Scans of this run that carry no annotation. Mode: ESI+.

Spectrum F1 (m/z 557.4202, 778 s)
130.1162; 100
147.1360; 23
177.2118; 4
195.2182; 4
310.2224; 4
327.2467; 20
341.2607; 32
359.2692; 17
557.4171; 23

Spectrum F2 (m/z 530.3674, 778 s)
119.1571; 6
131.1512; 4
133.1663; 6
145.1610; 7
156.1370; 27
168.1340; 4
172.1264; 26
174.1411; 14
182.1444; 9
186.1383; 5
194.1404; 9
196.1557; 28
197.1614; 5
208.1525; 7
210.1679; 20
212.1467; 55
226.1589; 19
322.1993; 15
376.2414; 4
494.3475; 9
512.3553; 58
530.3655; 100

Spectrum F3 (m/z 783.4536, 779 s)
109.1411; 36
113.1339; 11
123.1500; 22
125.1645; 12
135.1448; 10
137.1229; 52
139.1382; 17
149.1545; 21
151.1334; 13
153.1115; 32
179.1550; 22
193.1665; 20
237.1822; 11
263.1925; 100
319.2104; 11
331.2087; 33
363.2310; 20
407.2171; 15
439.2403; 13
471.2655; 10
657.3972; 10
783.4485; 28

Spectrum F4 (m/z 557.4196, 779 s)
130.1162; 100
147.1359; 25
181.2069; 5
212.2397; 5
327.2458; 18
341.2613; 28
557.4170; 18

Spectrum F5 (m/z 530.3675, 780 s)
119.1567; 5
133.1661; 5
145.1611; 5
156.1367; 26
168.1322; 4
172.1262; 25
174.1411; 11
180.1292; 4
182.1441; 10
185.1796; 4
194.1405; 8
196.1558; 22
198.1343; 4
208.1524; 6
209.1602; 7
210.1679; 20
212.1465; 49
226.1586; 16
322.1993; 13
494.3467; 9
512.3561; 41
530.3653; 100

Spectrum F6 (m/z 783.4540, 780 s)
99.1256; 12
109.1409; 28
123.1496; 22
125.1643; 13
135.1447; 10
137.1229; 59
139.1374; 18
149.1546; 19
151.1331; 13
153.1118; 25
179.1548; 26
193.1664; 15
245.1862; 10
263.1926; 100
319.2100; 10
331.2087; 37
363.2312; 20
407.2171; 16
439.2406; 12
657.3993; 10
721.4514; 10
783.4489; 25

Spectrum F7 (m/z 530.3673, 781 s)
119.1570; 5
131.1516; 4
133.1665; 5
145.1613; 6
156.1370; 24
168.1330; 4
170.1489; 3
172.1262; 27
174.1411; 11
182.1437; 9
186.1371; 5
194.1404; 8
196.1553; 24
208.1528; 8
210.1675; 19
212.1463; 50
226.1586; 16
240.1716; 3
322.1995; 14
494.3463; 9
512.3564; 45
530.3653; 100

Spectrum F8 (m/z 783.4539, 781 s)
99.1257; 11
109.1410; 21
123.1499; 24
125.1647; 11
135.1449; 10
137.1231; 62
139.1378; 18
149.1548; 19
151.1333; 14
153.1119; 15
179.1553; 29
193.1670; 11
263.1929; 100
331.2088; 49
363.2306; 24
407.2169; 15
439.2419; 13
593.3475; 12
625.3734; 12
657.3978; 11
689.4258; 10
783.4493; 19

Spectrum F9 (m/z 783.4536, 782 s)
99.1257; 13
123.1499; 27
125.1645; 13
137.1230; 67
139.1378; 19
149.1545; 21
151.1333; 14
153.1116; 15
179.1551; 35
193.1665; 10
245.1856; 11
263.1926; 100
331.2087; 54
363.2314; 28
407.2167; 18
439.2411; 14
471.2647; 11
593.3475; 14
625.3727; 13
657.3987; 12
669.3616; 10
783.4489; 21

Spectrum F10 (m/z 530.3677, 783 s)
119.1558; 8
144.1419; 5
156.1370; 37
168.1323; 7
172.1260; 55
174.1417; 18
194.1405; 11
196.1557; 32
208.1526; 12
210.1678; 27
212.1461; 53
226.1586; 23
322.2002; 13
512.3559; 45
514.3699; 49
530.3648; 100

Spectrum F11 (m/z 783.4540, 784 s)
99.1257; 12
123.1498; 25
125.1647; 12
135.1447; 10
137.1230; 64
139.1378; 18
149.1546; 18
151.1331; 13
153.1117; 14
179.1553; 33
263.1928; 100
331.2088; 55
363.2313; 28
375.1939; 10
407.2168; 18
439.2411; 14
471.2649; 10
593.3476; 15
625.3732; 14
657.3995; 13
669.3621; 11
783.4500; 18

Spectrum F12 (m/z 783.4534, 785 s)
99.1257; 12
109.1410; 21
123.1498; 26
125.1645; 14
135.1444; 12
137.1229; 68
139.1376; 19
149.1548; 21
151.1333; 14
153.1118; 15
179.1549; 36
193.1668; 10
263.1928; 100
331.2085; 55
363.2312; 27
407.2169; 16
439.2416; 13
593.3468; 13
625.3727; 13
657.3992; 13
689.4245; 10
783.4485; 18

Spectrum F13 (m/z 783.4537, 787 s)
99.1256; 12
109.1412; 23
123.1499; 31
125.1650; 15
135.1449; 11
137.1230; 68
139.1380; 20
149.1546; 25
151.1335; 15
153.1116; 16
179.1555; 38
245.1863; 11
263.1930; 100
331.2092; 50
363.2317; 22
407.2177; 20
439.2417; 11
593.3499; 12
625.3725; 14
657.4001; 13
721.4501; 12
783.4498; 21

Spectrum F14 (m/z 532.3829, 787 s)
135.1805; 3
156.1372; 18
172.1263; 24
174.1408; 10
196.1555; 13
208.1525; 4
210.1679; 16
212.1469; 26
226.1591; 12
514.3714; 100
530.4028; 7
532.3810; 17

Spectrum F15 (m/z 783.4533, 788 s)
99.1259; 14
109.1413; 24
123.1500; 27
125.1649; 15
135.1447; 12
137.1229; 63
139.1379; 21
149.1547; 19
151.1332; 15
153.1116; 18
179.1555; 27
245.1857; 11
263.1926; 100
331.2088; 43
363.2312; 20
407.2176; 19
593.3474; 13
625.3732; 13
657.3967; 12
689.4207; 10
721.4487; 20
783.4486; 25

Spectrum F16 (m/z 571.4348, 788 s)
130.1160; 59
144.1261; 74
161.1465; 100
187.1166; 6
323.2522; 8
341.2607; 52
355.2747; 62
359.2706; 23
373.2835; 33
571.4319; 83

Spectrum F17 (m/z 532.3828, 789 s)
156.1375; 24
172.1260; 28
174.1401; 14
196.1558; 13
208.1526; 7
210.1673; 15
212.1460; 32
514.3712; 100
530.4020; 11
532.3802; 20

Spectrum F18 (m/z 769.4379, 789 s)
109.1408; 30
123.1498; 20
125.1646; 17
135.1446; 10
137.1233; 56
139.1380; 20
149.1551; 21
153.1120; 17
161.1511; 10
165.1435; 11
179.1552; 10
219.1754; 10
225.1142; 12
245.1856; 13
263.1930; 100
317.1942; 16
349.2170; 11
393.2017; 9
579.3340; 11
643.3832; 20
675.4070; 11
769.4371; 12

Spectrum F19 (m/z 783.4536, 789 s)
99.1258; 19
109.1408; 29
123.1498; 27
125.1646; 17
135.1442; 13
137.1226; 73
139.1378; 25
149.1545; 22
151.1331; 19
153.1117; 20
179.1551; 34
191.1508; 12
245.1853; 13
263.1925; 100
331.2086; 41
363.2309; 18
407.2167; 22
593.3478; 13
625.3734; 14
657.3998; 13
721.4495; 23
783.4485; 25

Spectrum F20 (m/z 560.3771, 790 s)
119.1563; 3
133.1658; 3
156.1366; 18
160.1300; 3
168.1326; 3
172.1264; 13
174.1407; 13
180.1298; 3
182.1439; 5
194.1403; 4
196.1555; 15
208.1521; 4
210.1678; 11
212.1462; 25
226.1589; 9
228.1746; 3
294.2091; 5
320.2195; 3
360.2466; 4
510.3394; 9
528.3505; 4
560.3741; 100

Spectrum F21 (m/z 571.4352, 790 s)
102.1345; 3
130.1161; 59
144.1256; 69
161.1461; 100
187.1172; 7
212.2384; 5
323.2522; 5
341.2608; 46
355.2740; 75
359.2700; 21
373.2830; 30
571.4305; 84

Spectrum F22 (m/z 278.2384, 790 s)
134.1245; 5
151.1203; 100
166.1386; 60
278.2371; 81

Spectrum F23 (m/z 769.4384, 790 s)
99.1256; 11
109.1407; 28
123.1492; 18
125.1646; 21
135.1435; 14
137.1233; 59
139.1376; 18
149.1546; 22
153.1119; 25
159.1718; 11
165.1434; 11
179.1552; 11
245.1867; 12
263.1927; 100
317.1949; 17
349.2167; 12
393.2028; 13
579.3316; 15
643.3821; 21
675.4092; 12
707.4339; 10
769.4314; 15

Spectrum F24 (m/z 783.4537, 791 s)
99.1255; 18
109.1411; 25
123.1496; 30
125.1646; 15
135.1448; 13
137.1227; 71
139.1375; 25
149.1544; 23
151.1332; 17
153.1116; 20
179.1549; 30
245.1855; 11
263.1924; 100
331.2083; 36
363.2312; 17
407.2160; 21
593.3480; 11
625.3734; 15
657.3967; 14
689.4228; 11
721.4485; 21
783.4482; 22

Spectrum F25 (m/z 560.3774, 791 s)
133.1659; 4
145.1615; 3
156.1366; 23
160.1302; 6
168.1323; 3
172.1263; 16
174.1408; 16
182.1440; 6
194.1404; 5
196.1550; 17
208.1532; 4
210.1675; 12
212.1461; 26
226.1587; 11
228.1748; 4
294.2079; 5
320.2205; 4
346.2332; 4
510.3410; 10
528.3508; 4
542.3633; 4
560.3735; 100

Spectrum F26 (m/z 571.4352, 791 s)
130.1160; 62
144.1259; 74
161.1460; 100
187.1172; 6
212.2402; 5
323.2510; 6
341.2599; 55
355.2743; 72
359.2680; 25
373.2831; 33
571.4318; 94

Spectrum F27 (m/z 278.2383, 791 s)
107.1499; 3
151.1204; 100
166.1386; 57
278.2370; 79

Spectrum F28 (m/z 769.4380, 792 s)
99.1258; 12
109.1406; 28
123.1497; 20
125.1642; 19
137.1226; 51
139.1378; 23
149.1546; 22
153.1114; 12
165.1439; 11
179.1554; 15
203.1848; 7
219.1758; 11
245.1859; 10
263.1929; 100
317.1931; 18
349.2177; 11
393.2016; 12
579.3320; 14
643.3846; 19
675.4102; 11
687.3692; 7
707.4351; 13

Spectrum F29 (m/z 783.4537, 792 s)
99.1255; 17
109.1408; 26
123.1499; 28
125.1644; 16
137.1230; 68
139.1377; 25
149.1546; 20
151.1333; 17
153.1118; 19
179.1552; 29
247.1646; 13
263.1925; 100
331.2079; 39
363.2310; 19
375.1942; 13
407.2165; 26
593.3468; 14
625.3727; 16
657.3984; 16
689.4234; 12
721.4491; 24
783.4485; 25

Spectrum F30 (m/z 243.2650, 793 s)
71.1854; 7
85.1913; 13
97.1839; 6
103.1547; 11
111.1563; 5
117.1634; 4
135.1802; 4
187.2154; 8
243.2644; 100

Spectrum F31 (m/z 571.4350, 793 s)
130.1161; 67
144.1260; 68
161.1463; 100
195.2179; 8
212.2400; 6
341.2600; 45
355.2743; 74
359.2687; 25
373.2829; 32
571.4325; 90

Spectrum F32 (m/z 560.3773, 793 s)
156.1360; 15
160.1305; 12
174.1400; 10
196.1562; 19
212.1466; 19
226.1575; 10
560.3732; 100

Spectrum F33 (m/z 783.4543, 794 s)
99.1256; 16
109.1410; 23
123.1498; 25
125.1646; 14
137.1230; 62
139.1379; 22
149.1549; 18
151.1331; 15
153.1116; 16
179.1550; 26
263.1926; 100
331.2083; 37
333.2241; 11
363.2308; 18
375.1936; 12
407.2172; 25
593.3479; 15
625.3741; 17
657.3985; 14
689.4241; 12
721.4498; 23
783.4496; 24

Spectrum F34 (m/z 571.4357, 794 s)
130.1160; 100
144.1262; 33
161.1466; 37
177.2129; 7
195.2177; 9
324.2365; 10
341.2607; 57
355.2751; 32
359.2687; 32
373.2835; 16
571.4328; 57

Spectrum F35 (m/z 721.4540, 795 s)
99.1259; 26
123.1497; 55
125.1641; 24
135.1440; 26
137.1226; 59
139.1382; 23
149.1546; 42
153.1490; 16
161.1513; 17
167.1589; 13
175.1613; 16
179.1553; 57
193.1674; 20
263.1930; 100
331.2085; 72
363.2314; 43
395.2533; 29
593.3465; 21
625.3720; 25
657.3984; 30
689.4222; 23
721.4478; 34

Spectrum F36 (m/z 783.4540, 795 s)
99.1258; 16
109.1409; 24
123.1498; 26
125.1647; 14
137.1229; 62
139.1377; 21
149.1549; 19
151.1332; 16
153.1118; 18
179.1552; 28
263.1926; 100
319.2102; 12
331.2084; 40
363.2307; 20
375.1934; 13
407.2164; 28
593.3478; 18
625.3728; 20
657.3994; 16
689.4243; 14
721.4496; 26
783.4489; 24

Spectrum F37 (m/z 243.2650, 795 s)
125.1650; 5
139.1738; 4
187.2146; 7
243.2643; 100

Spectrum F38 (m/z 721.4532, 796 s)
99.1258; 24
109.1411; 34
123.1496; 48
125.1645; 19
135.1447; 20
137.1231; 58
139.1374; 26
149.1545; 35
153.1483; 15
179.1549; 47
193.1667; 14
245.1850; 13
263.1931; 100
331.2094; 65
333.2242; 13
363.2306; 44
395.2548; 33
593.3471; 19
625.3744; 19
657.3954; 27
689.4230; 22
721.4488; 30

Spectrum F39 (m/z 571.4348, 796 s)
130.1161; 100
144.1260; 18
147.1356; 18
161.1462; 26
177.2139; 6
212.2404; 8
324.2361; 9
341.2607; 56
355.2751; 18
359.2693; 26
373.2827; 9
571.4319; 41

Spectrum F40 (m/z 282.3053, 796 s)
135.1808; 7
142.1837; 6
163.2019; 4
177.2127; 3
247.2734; 19
265.2812; 21
282.3047; 100

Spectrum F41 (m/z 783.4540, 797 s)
99.1257; 15
109.1410; 24
123.1499; 26
125.1648; 14
137.1230; 64
139.1378; 22
149.1548; 19
151.1329; 16
153.1116; 17
179.1551; 28
263.1926; 100
331.2083; 37
333.2234; 11
363.2309; 18
375.1938; 12
407.2164; 25
593.3478; 16
625.3726; 19
657.3983; 17
689.4235; 14
721.4495; 25
783.4495; 25

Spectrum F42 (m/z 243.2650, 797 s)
71.1850; 8
85.1915; 14
95.1693; 7
103.1547; 11
109.1787; 3
117.1629; 4
139.1743; 5
187.2150; 6
243.2641; 100

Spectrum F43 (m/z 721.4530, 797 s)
99.1257; 20
123.1497; 47
125.1646; 22
135.1445; 24
137.1229; 57
139.1378; 26
149.1544; 37
151.1329; 16
153.1480; 15
161.1501; 12
179.1552; 50
193.1674; 13
245.1855; 12
263.1927; 100
331.2089; 63
363.2310; 46
395.2540; 38
593.3467; 22
625.3705; 20
657.3983; 25
689.4210; 24
721.4498; 35

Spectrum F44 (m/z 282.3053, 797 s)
125.1636; 3
135.1811; 7
149.1917; 3
163.2007; 3
184.2156; 3
247.2747; 17
265.2804; 18
282.3041; 100

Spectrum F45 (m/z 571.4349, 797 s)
130.1158; 100
147.1358; 24
161.1464; 12
177.2133; 6
195.2180; 9
324.2360; 11
341.2599; 57
355.2746; 8
359.2691; 26
571.4315; 31

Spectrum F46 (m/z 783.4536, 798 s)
99.1256; 16
109.1409; 23
123.1497; 25
125.1646; 13
137.1228; 64
139.1378; 21
149.1546; 20
151.1332; 15
153.1114; 17
179.1551; 28
263.1925; 100
319.2105; 11
331.2084; 39
363.2304; 19
375.1935; 12
407.2163; 26
593.3478; 16
625.3729; 18
657.3986; 17
689.4242; 14
721.4494; 26
783.4493; 25

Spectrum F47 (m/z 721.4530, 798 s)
99.1258; 18
123.1497; 53
125.1647; 19
135.1442; 21
137.1228; 58
139.1380; 26
149.1547; 40
151.1330; 17
153.1478; 15
161.1509; 13
175.1604; 13
179.1548; 52
193.1669; 13
263.1928; 100
331.2087; 68
363.2310; 34
395.2538; 32
593.3472; 21
625.3726; 23
657.3969; 28
689.4191; 25
721.4493; 40

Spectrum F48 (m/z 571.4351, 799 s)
130.1160; 100
147.1355; 24
195.2172; 9
341.2604; 52
359.2675; 23
571.4313; 29

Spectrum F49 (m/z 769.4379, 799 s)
99.1258; 29
109.1407; 34
123.1134; 32
125.1645; 20
135.1442; 20
137.1228; 70
139.1380; 26
149.1181; 28
153.1117; 18
179.1544; 43
249.1796; 51
263.1923; 100
317.1954; 31
331.2090; 23
349.2154; 25
393.2018; 19
579.3319; 21
611.3573; 26
643.3807; 31
675.4066; 24
707.4337; 37
769.4333; 60

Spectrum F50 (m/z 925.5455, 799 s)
699.4064; 4
717.4181; 2
817.5021; 2
845.4993; 8
863.5082; 73
907.5001; 10
925.5425; 100

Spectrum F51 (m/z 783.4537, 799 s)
99.1255; 16
109.1409; 25
123.1498; 25
125.1646; 15
137.1229; 64
139.1378; 21
149.1545; 20
151.1333; 16
153.1116; 18
179.1548; 27
263.1923; 100
331.2080; 37
333.2239; 12
363.2304; 18
375.1932; 12
407.2163; 26
593.3477; 17
625.3726; 19
657.3987; 17
689.4243; 13
721.4493; 24
783.4486; 24

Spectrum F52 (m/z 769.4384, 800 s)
99.1256; 27
123.1133; 40
125.1641; 19
135.1443; 19
137.1226; 52
139.1380; 19
149.1542; 22
151.1688; 16
179.1547; 40
245.1852; 16
249.1800; 23
263.1927; 100
317.1945; 33
331.2097; 17
349.2163; 28
393.2024; 27
579.3326; 18
611.3577; 23
643.3815; 28
675.4048; 19
707.4316; 30
769.4332; 48

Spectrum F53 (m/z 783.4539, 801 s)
99.1256; 14
109.1408; 24
123.1495; 26
125.1644; 14
137.1228; 63
139.1376; 21
149.1544; 18
151.1329; 15
153.1115; 19
179.1550; 26
263.1923; 100
264.1957; 16
331.2083; 39
333.2237; 12
363.2305; 20
407.2166; 26
593.3474; 16
625.3726; 19
657.3983; 18
689.4239; 14
721.4495; 26
783.4484; 25

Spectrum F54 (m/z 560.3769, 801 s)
119.1569; 3
133.1662; 3
156.1366; 17
168.1329; 3
172.1260; 11
174.1411; 11
182.1437; 5
194.1405; 4
196.1555; 13
209.1595; 3
210.1674; 9
212.1464; 23
224.1806; 3
226.1585; 9
228.1736; 2
294.2085; 3
320.2198; 2
346.2329; 5
510.3408; 8
528.3502; 4
542.3637; 4
560.3743; 100

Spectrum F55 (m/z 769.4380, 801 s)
95.1330; 13
99.1256; 22
123.1132; 37
125.1647; 16
137.1229; 28
139.1375; 12
149.1544; 18
155.1268; 11
179.1549; 32
245.1860; 11
263.1923; 100
317.1951; 38
319.2104; 12
349.2166; 32
393.2025; 22
579.3328; 14
611.3565; 16
643.3814; 22
675.4077; 16
687.3703; 13
707.4338; 22
769.4330; 40

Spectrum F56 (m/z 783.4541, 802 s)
99.1256; 15
109.1409; 24
123.1499; 25
125.1645; 14
137.1229; 63
139.1378; 22
149.1547; 20
151.1331; 15
153.1116; 18
179.1550; 27
263.1927; 100
264.1960; 17
331.2084; 38
363.2310; 19
375.1938; 12
407.2165; 27
593.3484; 17
625.3740; 20
657.3997; 18
689.4249; 14
721.4503; 27
783.4503; 26

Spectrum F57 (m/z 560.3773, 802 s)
119.1570; 3
133.1667; 3
156.1369; 17
168.1330; 3
172.1265; 12
174.1409; 11
182.1442; 4
194.1408; 4
196.1558; 12
208.1523; 4
210.1678; 11
212.1464; 23
226.1595; 10
228.1742; 3
294.2089; 4
306.2075; 3
320.2209; 3
346.2336; 6
510.3418; 9
528.3507; 4
542.3657; 4
560.3752; 100

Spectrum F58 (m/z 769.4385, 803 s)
95.1330; 12
99.1256; 18
123.1136; 46
125.1647; 17
135.1444; 12
137.1227; 26
139.1377; 15
149.1545; 23
175.1618; 12
179.1550; 35
245.1858; 11
263.1929; 100
317.1952; 38
319.2104; 11
349.2172; 32
393.2027; 24
579.3317; 16
611.3577; 20
643.3848; 22
675.4083; 14
707.4341; 22
769.4341; 36

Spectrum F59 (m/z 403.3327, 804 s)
99.1255; 27
119.1569; 11
125.1644; 20
133.1661; 15
135.1812; 19
137.1590; 5
141.1525; 10
145.1620; 8
147.1762; 12
149.1906; 12
159.1718; 7
165.1809; 4
175.1973; 5
187.1948; 6
201.2051; 3
203.2205; 4
241.2267; 3
285.2810; 3
313.2732; 13
331.2812; 14
385.3224; 7
403.3312; 100

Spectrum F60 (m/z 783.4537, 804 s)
99.1259; 14
109.1412; 25
123.1499; 24
125.1647; 14
137.1232; 62
139.1380; 21
149.1550; 18
151.1334; 15
153.1120; 18
179.1554; 26
263.1930; 100
264.1963; 17
331.2089; 41
363.2313; 20
375.1942; 13
407.2175; 29
593.3487; 20
625.3738; 22
657.4001; 19
689.4260; 16
721.4515; 29
783.4507; 27

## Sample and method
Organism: Streptomyces sp.
Preparation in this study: Culture filtrate by C18 SPE (20-100% acetonitrile steps) plus methanol extract of cell pellet, combined, dried; UHPLC-MS/MS positive mode on Bruker ImpactII Qq-TOF.
Material: culture supernatant and cell pellet extract
Method: positive mode LC-MS/MS
Medium: R5A
Time: 6 days
Strain: SCSIO 001680 (strain 63)
Title: Streptomyces sp. SCSIO 001680 associated with nudibranch
